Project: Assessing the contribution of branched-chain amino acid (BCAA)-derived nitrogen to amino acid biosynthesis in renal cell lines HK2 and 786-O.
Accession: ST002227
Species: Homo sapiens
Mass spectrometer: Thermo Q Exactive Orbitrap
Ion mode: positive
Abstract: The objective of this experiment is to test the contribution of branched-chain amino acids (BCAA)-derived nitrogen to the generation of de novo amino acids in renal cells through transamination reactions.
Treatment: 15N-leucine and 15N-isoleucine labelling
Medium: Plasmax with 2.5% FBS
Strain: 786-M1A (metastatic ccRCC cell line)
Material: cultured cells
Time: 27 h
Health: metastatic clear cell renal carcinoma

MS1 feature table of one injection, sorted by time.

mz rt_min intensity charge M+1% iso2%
103.955 12.35 8.1e5 - - -
183.974 12.35 2.2e5 - - -
187.998 12.35 1.8e5 - - -
177.957 12.35 1.3e5 - - -
353.919 12.35 9.3e4 - - -
218.983 12.37 9.2e5 - - -
105.953 12.37 4.1e5 - - -
145.979 12.37 2.2e5 - - -
147.977 12.37 1.1e5 - - -
243.025 12.37 8.8e4 - - -
146.974 12.37 8.6e4 - - -
121.966 12.39 2.2e5 - - -
180.101 12.39 1.1e5 - - -
189.997 12.39 9.6e4 - - -
256.174 12.39 8.6e4 - - -
98.984 12.41 9.5e5 - - -
176.961 12.41 5.1e5 - - -
277.198 12.41 1.9e5 - - -
220.169 12.41 1.4e5 - - -
188.127 12.41 1.2e5 - - -
202.107 12.41 9.8e4 - - -
232.190 12.43 3.5e5 - - -
260.221 12.43 2.5e5 - - -
262.143 12.43 1.8e5 - - -
264.158 12.43 1.4e5 - - -
118.065 12.43 8.9e4 - - -
589.042 12.45 5.2e5 1 30 -
134.044 12.45 4.4e5 - - -
316.283 12.45 3.8e5 - - -
406.004 12.45 2.9e5 - - -
611.023 12.45 1.7e5 - - -
212.062 12.45 1.5e5 - - -
244.117 12.45 1.3e5 - - -
639.122 12.45 1.1e5 - - -
665.036 12.45 1.0e5 - - -
143.081 12.45 9.2e4 - - -
364.341 12.45 8.8e4 - - -
276.195 12.47 9.3e5 - - -
423.031 12.47 2.6e5 - - -
135.041 12.47 1.6e5 - - -
178.047 12.47 1.4e5 - - -
212.064 12.47 1.3e5 - - -
212.080 12.47 1.3e5 - - -
176.091 12.47 9.4e4 - - -
188.091 12.47 9.3e4 - - -
168.068 12.47 8.5e4 - - -
383.216 12.47 8.4e4 - - -
177.050 12.49 4.2e5 - - -
567.060 12.49 1.5e5 - - -
199.032 12.49 9.9e4 - - -
260.196 12.52 3.4e5 - - -
144.988 12.52 2.0e5 - - -
452.842 12.52 1.7e5 - - -
146.986 12.52 9.4e4 - - -
166.049 12.52 9.3e4 - - -
154.086 12.54 1.1e5 - - -
712.860 12.54 9.5e4 - - -
98.984 12.56 8.5e5 - - -
258.662 12.56 6.7e5 - - -
101.107 12.56 1.8e5 - - -
250.987 12.56 1.4e5 - - -
158.096 12.56 1.1e5 - - -
259.161 12.56 1.0e5 - - -
291.129 12.58 3.1e5 - - -
458.859 12.58 1.5e5 - - -
123.964 12.58 1.1e5 - - -
713.002 12.58 9.2e4 - - -
212.127 12.60 1.5e5 - - -
144.999 12.60 1.2e5 - - -
176.037 12.60 9.1e4 - - -
549.397 12.62 1.8e5 - - -
259.163 12.62 1.4e5 - - -
215.124 12.64 1.2e5 - - -
538.081 12.66 1.7e5 - - -
619.818 12.66 1.5e5 - - -
260.127 12.66 1.2e5 - - -
617.695 12.68 6.5e5 - - -
380.856 12.68 2.3e5 - - -
550.172 12.68 2.2e5 - - -
613.067 12.68 1.2e5 - - -
480.841 12.68 1.1e5 - - -
616.067 12.68 8.4e4 - - -
708.076 12.70 1.2e5 - - -
79.021 12.70 9.4e4 - - -
720.931 12.72 9.2e4 - - -
707.506 12.75 1.0e6 - - -
619.444 12.75 6.5e5 - - -
427.094 12.75 1.5e5 - - -
620.817 12.75 1.2e5 - - -
619.318 12.77 1.1e6 - - -
707.791 12.77 4.9e5 - - -
619.568 12.77 3.9e5 - - -
360.882 12.77 2.3e5 - - -
550.063 12.77 2.2e5 3 56 -
611.183 12.77 1.3e5 - - -
261.036 12.77 1.3e5 - - -
549.287 12.77 1.1e5 - - -
706.508 12.79 9.8e5 - - -
706.366 12.79 9.4e5 - - -
243.139 12.79 5.2e5 2 25 -
484.275 12.79 2.3e5 1 32 -
228.122 12.79 1.5e5 - - -
500.815 12.79 1.2e5 - - -
706.223 12.81 1.1e6 - - -
705.936 12.81 8.7e5 - - -
243.143 12.81 4.7e5 2 27 -
705.793 12.81 3.4e5 - - -
260.185 12.81 1.1e5 - - -
549.729 12.81 9.0e4 - - -
549.952 12.83 2.7e5 3 55 -
712.572 12.83 1.3e5 - - -
549.508 12.83 1.3e5 - - -
305.097 12.83 8.6e4 - - -
744.079 12.85 1.8e5 - - -
372.544 12.85 1.2e5 - - -
616.691 12.87 9.8e4 - - -
474.824 12.87 9.7e4 - - -
168.122 12.87 9.0e4 - - -
150.026 12.87 8.9e4 - - -
712.931 12.89 4.4e5 - - -
478.833 12.89 1.3e5 - - -
712.148 12.91 2.3e5 - - -
619.693 12.91 1.9e5 - - -
151.111 12.91 1.1e5 - - -
613.315 12.91 1.0e5 - - -
262.906 12.93 5.7e5 - - -
613.439 12.93 1.4e5 - - -
550.507 12.93 1.3e5 - - -
713.215 12.96 1.4e5 - - -
206.151 12.96 1.1e5 - - -
720.789 12.98 8.5e4 - - -
712.075 13.00 3.9e5 - - -
172.096 13.00 3.2e5 - - -
382.864 13.00 2.1e5 - - -
665.202 13.00 1.9e5 - - -
227.102 13.00 1.5e5 - - -
238.037 13.02 1.7e5 - - -
664.605 13.02 1.3e5 - - -
340.079 13.02 1.0e5 - - -
213.184 13.02 9.1e4 - - -
212.124 13.04 1.2e5 - - -
711.931 13.06 2.6e5 - - -
746.095 13.08 5.1e5 1 38 -
175.143 13.08 1.9e5 - - -
220.177 13.08 9.8e4 - - -
712.218 13.11 3.0e5 - - -
139.050 13.11 2.2e5 - - -
160.075 13.11 1.3e5 - - -
444.030 13.11 1.3e5 - - -
146.081 13.11 1.2e5 - - -
137.045 13.11 9.0e4 - - -
621.191 13.13 5.3e5 - - -
712.930 13.13 3.8e5 - - -
212.064 13.13 2.7e5 - - -
251.175 13.13 1.9e5 - - -
141.091 13.13 1.1e5 - - -
665.669 13.13 1.1e5 - - -
709.789 13.15 9.1e5 - - -
621.441 13.15 6.4e5 - - -
712.004 13.15 2.8e5 2 45 -
713.073 13.15 2.7e5 - - -
270.147 13.15 1.3e5 - - -
710.502 13.17 1.0e6 - - -
711.215 13.17 9.4e5 - - -
621.316 13.17 6.7e5 - - -
348.069 13.17 4.3e5 - - -
307.082 13.17 3.7e5 2 64 -
614.155 13.17 2.6e5 - - -
289.255 13.17 2.5e5 - - -
712.716 13.17 2.1e5 - - -
212.011 13.17 1.0e5 - - -
710.360 13.19 1.0e6 - - -
98.984 13.19 7.7e5 - - -
621.566 13.19 6.1e5 2 118 -
214.098 13.19 4.7e5 - - -
212.084 13.19 4.6e5 - - -
613.157 13.19 4.0e5 - - -
713.144 13.19 2.5e5 - - -
212.126 13.19 2.5e5 - - -
711.862 13.19 2.3e5 - - -
215.093 13.19 2.2e5 - - -
665.402 13.19 1.6e5 - - -
212.116 13.19 1.2e5 - - -
212.074 13.19 1.1e5 - - -
155.046 13.19 1.1e5 - - -
212.078 13.19 1.1e5 - - -
621.940 13.21 6.1e5 2 75 -
712.075 13.21 3.6e5 - - -
263.086 13.21 2.2e5 - - -
392.286 13.21 1.4e5 - - -
349.066 13.21 1.2e5 - - -
212.178 13.21 1.1e5 - - -
270.180 13.21 1.0e5 - - -
132.065 13.21 9.3e4 - - -
258.109 13.23 8.8e5 - - -
622.189 13.23 7.0e5 - - -
712.787 13.23 4.5e5 - - -
212.105 13.23 4.3e5 - - -
212.086 13.23 3.5e5 - - -
529.984 13.23 3.2e5 1 26 -
162.112 13.23 3.2e5 - - -
510.004 13.23 2.7e5 - - -
342.201 13.23 2.3e5 - - -
256.165 13.23 2.2e5 - - -
212.081 13.23 1.8e5 - - -
249.071 13.23 1.8e5 - - -
100.039 13.23 1.2e5 - - -
615.155 13.23 1.0e5 - - -
206.102 13.23 9.2e4 - - -
621.815 13.25 5.0e5 1 38 -
262.050 13.25 1.7e5 - - -
571.995 13.25 1.6e5 - - -
162.075 13.25 1.1e5 - - -
665.202 13.25 1.0e5 - - -
177.112 13.25 8.9e4 - - -
710.217 13.28 1.1e6 - - -
711.072 13.28 1.1e6 - - -
709.645 13.28 5.7e5 - - -
711.501 13.28 4.7e5 - - -
712.858 13.28 2.8e5 - - -
712.574 13.28 1.9e5 - - -
525.028 13.28 1.5e5 - - -
664.673 13.28 1.5e5 - - -
212.008 13.28 1.1e5 - - -
549.951 13.28 9.8e4 - - -
711.358 13.30 5.9e5 - - -
621.691 13.30 4.6e5 - - -
711.644 13.30 3.5e5 1 72 -
212.108 13.32 1.7e5 - - -
572.995 13.32 8.5e4 - - -
622.314 13.34 5.6e5 - - -
212.103 13.34 3.7e5 - - -
529.969 13.34 2.3e5 1 43 34
711.787 13.34 1.9e5 - - -
252.158 13.34 1.1e5 - - -
664.805 13.34 8.6e4 - - -
284.196 13.36 1.4e5 - - -
712.360 13.36 1.3e5 - - -
159.076 13.36 1.2e5 - - -
188.115 13.36 8.5e4 - - -
247.093 13.38 4.7e5 - - -
713.216 13.38 1.3e5 - - -
215.023 13.38 1.0e5 - - -
570.997 13.40 3.5e5 - - -
212.062 13.40 2.1e5 - - -
212.129 13.40 1.7e5 - - -
665.468 13.40 1.5e5 - - -
315.157 13.40 1.3e5 - - -
404.024 13.40 1.2e5 - - -
432.067 13.40 9.4e4 - - -
218.109 13.40 9.1e4 - - -
713.002 13.42 3.2e5 - - -
621.066 13.42 2.2e5 - - -
430.070 13.42 9.7e4 - - -
586.974 13.42 9.0e4 - - -
80.049 13.46 8.4e4 - - -
712.716 13.49 2.7e5 - - -
712.291 13.49 2.1e5 - - -
664.673 13.49 1.2e5 - - -
85.051 13.49 1.1e5 - - -
712.501 13.49 9.6e4 - - -
622.690 13.51 2.0e5 - - -
713.358 13.51 1.5e5 - - -
707.791 13.51 1.3e5 - - -
137.058 13.53 6.8e5 - - -
248.090 13.55 1.5e5 - - -
713.073 13.57 3.1e5 - - -
215.015 13.57 2.1e5 - - -
665.335 13.59 1.2e5 - - -
164.128 13.59 1.2e5 - - -
205.154 13.59 1.1e5 - - -
134.117 13.61 1.3e5 - - -
606.083 13.61 1.2e5 - - -
92.070 13.61 9.4e4 - - -
444.030 13.61 9.0e4 - - -
194.117 13.63 5.2e5 - - -
661.126 13.63 2.0e5 - - -
212.066 13.63 1.1e5 - - -
164.091 13.63 1.1e5 - - -
98.984 13.65 7.3e5 - - -
122.081 13.65 2.3e5 - - -
275.103 13.65 1.2e5 - - -
134.081 13.65 1.1e5 - - -
88.050 13.65 1.1e5 - - -
158.165 13.65 1.0e5 - - -
121.966 13.65 9.3e4 - - -
144.101 13.65 8.8e4 - - -
109.064 13.68 1.0e5 - - -
143.081 13.68 9.7e4 - - -
350.986 13.68 9.5e4 - - -
164.136 13.70 1.5e5 - - -
262.123 13.70 1.4e5 - - -
660.972 13.70 1.2e5 - - -
137.983 13.70 1.2e5 - - -
142.122 13.72 1.7e5 - - -
717.885 13.72 1.7e5 - - -
141.050 13.72 1.4e5 - - -
713.144 13.72 1.3e5 - - -
125.037 13.72 9.2e4 - - -
138.068 13.74 9.0e5 - - -
306.092 13.74 1.5e5 - - -
297.915 13.74 1.2e5 - - -
405.198 13.74 1.1e5 - - -
328.074 13.74 8.4e4 - - -
660.819 13.76 4.0e5 - - -
284.888 13.76 1.7e5 - - -
302.146 13.76 1.6e5 - - -
277.094 13.76 1.4e5 - - -
159.065 13.76 1.4e5 - - -
716.636 13.76 1.3e5 - - -
95.060 13.76 9.9e4 - - -
715.720 13.78 5.3e5 - - -
137.024 13.78 4.0e5 - - -
89.071 13.78 2.4e5 - - -
166.064 13.78 1.3e5 - - -
613.834 13.78 1.0e5 - - -
238.897 13.78 1.0e5 - - -
716.304 13.80 6.2e5 - - -
716.469 13.80 2.9e5 - - -
191.163 13.80 2.4e5 - - -
388.225 13.80 2.0e5 - - -
399.143 13.80 1.7e5 - - -
335.156 13.80 1.4e5 - - -
374.062 13.80 1.4e5 - - -
719.551 13.80 1.1e5 - - -
137.062 13.82 9.9e5 - - -
93.056 13.82 4.3e5 - - -
714.722 13.82 3.2e5 - - -
714.637 13.82 3.1e5 - - -
714.472 13.82 2.1e5 - - -
547.969 13.82 1.4e5 - - -
98.984 13.85 8.5e5 - - -
714.804 13.85 6.4e5 - - -
712.147 13.85 2.2e5 - - -
185.128 13.87 9.3e5 - - -
158.173 13.87 1.9e5 - - -
92.048 13.87 9.1e4 - - -
661.049 13.89 3.5e5 - - -
250.037 13.89 2.8e5 - - -
170.117 13.89 2.4e5 - - -
424.100 13.89 9.0e4 - - -
94.065 13.91 8.0e5 - - -
502.001 13.91 7.3e5 1 31 -
93.056 13.91 5.1e5 - - -
618.444 13.91 4.4e5 - - -
484.974 13.91 4.0e5 - - -
88.112 13.91 3.4e5 - - -
128.953 13.91 3.3e5 - - -
133.076 13.91 2.2e5 - - -
78.033 13.91 1.8e5 - - -
452.393 13.91 9.7e4 - - -
715.886 13.93 1.1e6 3 80 -
298.186 13.93 8.0e5 - - -
98.983 13.93 7.8e5 - - -
622.314 13.93 4.3e5 - - -
661.126 13.93 4.1e5 - - -
110.060 13.93 3.1e5 - - -
711.130 13.93 2.7e5 - - -
106.028 13.93 2.5e5 - - -
717.883 13.93 2.4e5 - - -
185.630 13.93 1.9e5 - - -
125.096 13.93 8.8e4 - - -
714.723 13.95 6.5e5 - - -
357.248 13.95 5.6e5 - - -
715.636 13.95 4.4e5 - - -
621.567 13.95 3.4e5 - - -
108.080 13.95 2.1e5 - - -
137.082 13.97 9.4e5 - - -
137.028 13.97 8.8e5 - - -
179.128 13.97 5.1e5 - - -
137.092 13.97 4.9e5 - - -
715.552 13.97 2.8e5 - - -
660.895 13.97 2.8e5 - - -
107.070 13.97 2.7e5 - - -
707.647 13.97 2.5e5 - - -
261.120 13.99 1.1e6 - - -
715.969 13.99 1.1e6 - - -
137.098 13.99 3.2e5 - - -
716.468 13.99 3.1e5 - - -
660.742 13.99 2.7e5 - - -
713.004 13.99 1.5e5 - - -
119.060 13.99 1.3e5 - - -
137.061 14.01 6.4e5 - - -
598.066 14.04 5.3e5 1 33 -
137.092 14.04 3.8e5 - - -
621.315 14.04 2.8e5 2 95 -
405.008 14.04 2.4e5 - - -
237.195 14.04 1.2e5 - - -
468.388 14.04 1.2e5 - - -
715.802 14.06 8.5e5 - - -
715.720 14.06 6.0e5 - - -
709.789 14.06 5.2e5 - - -
621.691 14.06 4.2e5 - - -
714.890 14.06 3.6e5 - - -
712.641 14.06 1.9e5 - - -
711.796 14.06 1.8e5 - - -
117.091 14.06 1.4e5 - - -
603.022 14.06 1.4e5 - - -
716.385 14.08 4.4e5 - - -
714.639 14.08 3.9e5 - - -
